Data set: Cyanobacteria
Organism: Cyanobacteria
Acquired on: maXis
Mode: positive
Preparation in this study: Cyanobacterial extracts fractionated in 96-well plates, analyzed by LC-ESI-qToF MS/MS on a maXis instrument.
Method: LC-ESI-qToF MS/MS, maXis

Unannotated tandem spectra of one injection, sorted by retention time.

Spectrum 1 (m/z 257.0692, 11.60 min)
msms = [(145.102, 100), (185.040, 96), (174.116, 79), (255.185, 79), (100.097, 77), (169.113, 75), (255.154, 62)]

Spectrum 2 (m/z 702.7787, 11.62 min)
msms = [(430.914, 100), (226.953, 98), (498.900, 40), (345.162, 37), (158.964, 34), (566.882, 24), (362.928, 20), (699.388, 19), (289.101, 18), (346.162, 18), (265.963, 16), (401.224, 15), (379.149, 14), (432.917, 14), (634.867, 14), (361.138, 13), (294.945, 12), (699.503, 12), (683.583, 12), (290.100, 11), (700.983, 11), (242.924, 11), (148.122, 11), (284.817, 10), (300.987, 10), (282.280, 10), (363.238, 10), (233.909, 10)]

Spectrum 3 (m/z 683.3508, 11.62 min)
msms = [(681.421, 100), (226.952, 88), (305.154, 61), (325.076, 57), (383.143, 44), (275.137, 40), (613.338, 39), (614.334, 39), (681.377, 38), (289.911, 37), (199.130, 36), (234.177, 36), (499.814, 35), (150.128, 35), (243.943, 35), (527.579, 35), (652.867, 35), (613.565, 34), (417.872, 33), (468.306, 33), (447.918, 32), (664.487, 32), (265.959, 32), (326.885, 32), (439.204, 32), (463.212, 32), (312.313, 31), (520.576, 31)]

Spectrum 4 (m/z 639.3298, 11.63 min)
msms = [(569.323, 100), (158.962, 73), (198.956, 56), (362.944, 51), (165.015, 49), (452.202, 47), (570.319, 47), (268.956, 46), (635.449, 43), (183.065, 41), (570.362, 41), (363.936, 40), (424.259, 40), (596.613, 40), (333.950, 39), (461.197, 39), (284.324, 38), (571.294, 38), (572.269, 38), (159.969, 37), (108.079, 37), (406.920, 37), (122.099, 36), (636.556, 36), (226.956, 35), (298.310, 35), (520.581, 35), (595.058, 35)]

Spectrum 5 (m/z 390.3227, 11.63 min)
msms = [(388.386, 100), (315.161, 52), (373.274, 52), (252.888, 45), (371.223, 41), (184.887, 40), (214.788, 40), (345.271, 40), (388.162, 40), (309.107, 38)]

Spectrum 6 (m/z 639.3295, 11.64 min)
msms = [(226.952, 100), (569.308, 86), (265.961, 78), (430.915, 72), (362.921, 50), (158.961, 49), (401.941, 46), (637.529, 44), (637.438, 43), (570.312, 40), (228.953, 37), (227.953, 36), (637.395, 36), (404.903, 32), (510.855, 30), (607.890, 30), (108.081, 29), (472.185, 28), (498.897, 28), (398.080, 28), (282.337, 27), (603.691, 27), (283.314, 26), (347.140, 26), (440.158, 26), (598.174, 26), (588.179, 26), (617.891, 26)]

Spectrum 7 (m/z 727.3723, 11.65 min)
msms = [(685.438, 100), (226.949, 96), (686.432, 79), (430.908, 50), (657.363, 49), (687.455, 49), (592.795, 40), (431.932, 40), (724.504, 40), (449.143, 38), (723.477, 36), (643.347, 35), (725.381, 35), (185.125, 34), (453.866, 34), (625.293, 34), (252.877, 32), (663.446, 32), (725.263, 32), (320.862, 31), (465.309, 31), (349.203, 31), (371.014, 31), (524.926, 31), (725.428, 31), (95.088, 30), (358.218, 30), (454.151, 30)]

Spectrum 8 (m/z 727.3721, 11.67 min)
msms = [(685.429, 100), (265.972, 54), (226.948, 44), (642.913, 41), (657.361, 36), (658.922, 36), (520.880, 35), (686.439, 35), (345.167, 35), (158.962, 33), (184.889, 32), (676.861, 32), (169.084, 30), (421.889, 30), (437.270, 30), (524.829, 30), (555.310, 30), (127.075, 29), (147.117, 29), (336.310, 29), (525.843, 29), (661.397, 29), (482.263, 29), (490.272, 29), (589.440, 29), (658.355, 29), (498.920, 28), (661.893, 28)]

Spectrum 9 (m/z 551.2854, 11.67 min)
msms = [(481.260, 100), (254.283, 64), (482.255, 58), (508.542, 56), (548.577, 54), (503.237, 44), (509.277, 40), (209.037, 39), (282.324, 38), (449.354, 38), (548.340, 37), (517.321, 35), (544.785, 35), (171.062, 34), (184.884, 34), (344.877, 34), (464.519, 34), (231.974, 33), (122.097, 33), (468.220, 33), (117.091, 32), (207.103, 32), (548.394, 32), (345.008, 30), (345.896, 30), (505.521, 30), (298.310, 30), (457.256, 30)]

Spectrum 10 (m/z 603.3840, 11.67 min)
msms = [(265.961, 100), (129.989, 50), (226.951, 43), (600.344, 42), (158.964, 41), (333.944, 39), (601.376, 34), (603.380, 33), (401.939, 32), (227.951, 31), (536.290, 29), (287.126, 27), (411.312, 27), (413.106, 27), (198.956, 26), (177.114, 26), (78.927, 25), (156.072, 25), (201.073, 25), (335.953, 25), (469.913, 25), (566.343, 25), (538.352, 23), (558.579, 23), (476.329, 22), (273.153, 22), (423.911, 22), (601.556, 22)]

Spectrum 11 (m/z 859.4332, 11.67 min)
msms = [(226.951, 100), (158.963, 39), (857.530, 29), (177.106, 24), (538.385, 24), (624.855, 23), (300.231, 22), (441.288, 22), (841.326, 22), (362.943, 21), (405.188, 21), (458.218, 21), (499.912, 20), (857.590, 20), (363.943, 20), (845.776, 20), (323.010, 19), (534.255, 19), (551.420, 19), (608.887, 19), (621.348, 19), (821.568, 19), (315.157, 18), (430.917, 18), (591.325, 18), (130.006, 18), (218.926, 18), (265.965, 18)]

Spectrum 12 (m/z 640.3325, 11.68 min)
msms = [(569.310, 100), (637.411, 64), (570.319, 62), (226.950, 55), (591.316, 52), (571.312, 50), (111.081, 45), (283.264, 42), (637.352, 39), (216.919, 38), (301.173, 37), (483.137, 36), (637.621, 36), (320.878, 34), (566.291, 33), (638.326, 33), (283.287, 31), (638.213, 31), (227.201, 30), (438.852, 30), (197.983, 29), (215.091, 28), (284.256, 28), (433.930, 28), (512.205, 28), (582.368, 28), (625.333, 28), (304.262, 28)]
